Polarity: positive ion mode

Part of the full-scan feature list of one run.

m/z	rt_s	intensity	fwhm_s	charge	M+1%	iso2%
523.498	960	1.1e2	17	-	-	-
608.613	960	1.1e2	20	-	-	-
503.427	960	9.2e1	3	-	-	-
584.488	960	9.0e1	6	-	-	-
495.461	960	8.2e1	4	-	-	-
603.547	960	7.7e1	4	-	-	-
391.299	960	7.2e1	2	-	-	-
644.621	960	7.2e1	4	-	-	-
555.463	960	6.4e1	6	-	-	-
355.295	960	5.2e1	13	-	-	-
486.395	960	5.2e1	3	-	-	-
717.559	960	4.6e1	5	-	-	-
623.529	960	4.4e1	4	-	-	-
442.442	960	4.0e1	8	-	-	-
684.220	960	3.0e1	4	-	-	-
424.371	961	1.2e2	33	-	-	-
542.447	961	1.1e2	13	-	-	-
485.394	961	9.5e1	4	-	-	-
561.514	961	9.0e1	7	-	-	-
498.506	961	8.4e1	13	-	-	-
553.560	961	8.3e1	4	-	-	-
377.308	961	6.6e1	12	-	-	-
688.661	961	5.3e1	3	-	-	-
349.298	961	3.9e1	5	-	-	-
620.611	961	1.1e2	23	-	-	-
622.622	961	1.0e2	11	-	-	-
575.434	961	8.4e1	4	-	-	-
527.439	961	8.1e1	14	-	-	-
662.646	961	7.5e1	7	-	-	-
434.375	961	4.4e1	9	-	-	-
659.634	961	4.1e1	5	-	-	-
730.561	961	3.2e1	5	-	-	-
646.622	962	9.8e1	5	-	-	-
507.461	962	9.6e1	4	-	-	-
517.444	962	8.6e1	9	-	-	-
436.378	962	8.1e1	7	-	-	-
461.384	962	6.9e1	5	-	-	-
690.689	962	4.6e1	5	-	-	-
582.594	963	9.0e1	11	-	-	-
530.456	963	8.5e1	7	-	-	-
589.550	963	8.5e1	12	-	-	-
504.445	963	7.8e1	3	-	-	-
596.618	963	7.5e1	12	1	41	-
394.352	963	5.9e1	3	-	-	-
354.292	963	5.1e1	8	-	-	-
458.364	963	4.2e1	7	-	-	-
665.665	963	3.8e1	3	-	-	-
500.529	963	3.4e1	5	-	-	-
335.283	963	1.1e2	28	-	-	-
545.478	963	9.6e1	16	-	-	-
543.453	963	9.0e1	13	-	-	-
505.448	963	8.2e1	22	-	-	-
553.416	963	7.6e1	8	-	-	-
391.292	963	7.4e1	4	-	-	-
746.580	963	6.9e1	4	-	-	-
353.290	963	5.5e1	17	-	-	-
672.640	963	4.7e1	4	-	-	-
663.666	963	3.7e1	4	-	-	-
215.129	963	3.1e1	5	-	-	-
539.532	964	1.0e2	5	-	-	-
459.353	964	9.6e1	18	-	-	-
624.655	964	5.9e1	5	-	-	-
470.474	964	4.8e1	3	-	-	-
536.176	964	3.2e1	8	-	-	-
486.498	964	3.0e1	5	-	-	-
602.570	964	1.1e2	10	-	-	-
549.509	964	9.7e1	3	-	-	-
411.358	964	8.8e1	6	-	-	-
591.562	964	8.5e1	12	-	-	-
491.437	964	8.1e1	7	-	-	-
338.341	964	6.1e1	15	-	-	-
397.336	964	5.7e1	6	-	-	-
651.662	964	4.2e1	7	-	-	-
514.423	964	4.1e1	4	-	-	-
499.516	964	3.6e1	11	-	-	-
532.487	965	9.3e1	4	-	-	-
463.396	965	8.6e1	13	-	-	-
681.458	965	7.7e1	7	1	56	-
399.307	965	7.3e1	5	-	-	-
478.436	965	6.9e1	8	-	-	-
660.494	965	5.6e1	5	1	59	-
471.369	965	5.5e1	4	-	-	-
349.288	965	4.9e1	5	-	-	-
420.360	965	3.1e1	4	-	-	-
621.433	965	3.1e1	3	-	-	-
681.448	965	8.6e1	7	-	-	-
475.405	965	8.0e1	6	-	-	-
477.418	965	7.4e1	7	-	-	-
503.435	965	7.4e1	5	-	-	-
450.397	965	7.2e1	8	-	-	-
439.395	965	7.1e1	4	-	-	-
559.504	965	6.9e1	6	-	-	-
541.439	965	6.1e1	9	-	-	-
674.660	965	5.6e1	3	-	-	-
597.511	965	5.6e1	6	-	-	-
365.289	965	5.5e1	7	-	-	-
468.460	965	5.3e1	4	-	-	-
375.282	965	3.5e1	5	-	-	-
485.388	966	9.9e1	11	-	-	-
532.415	966	9.6e1	6	-	-	-
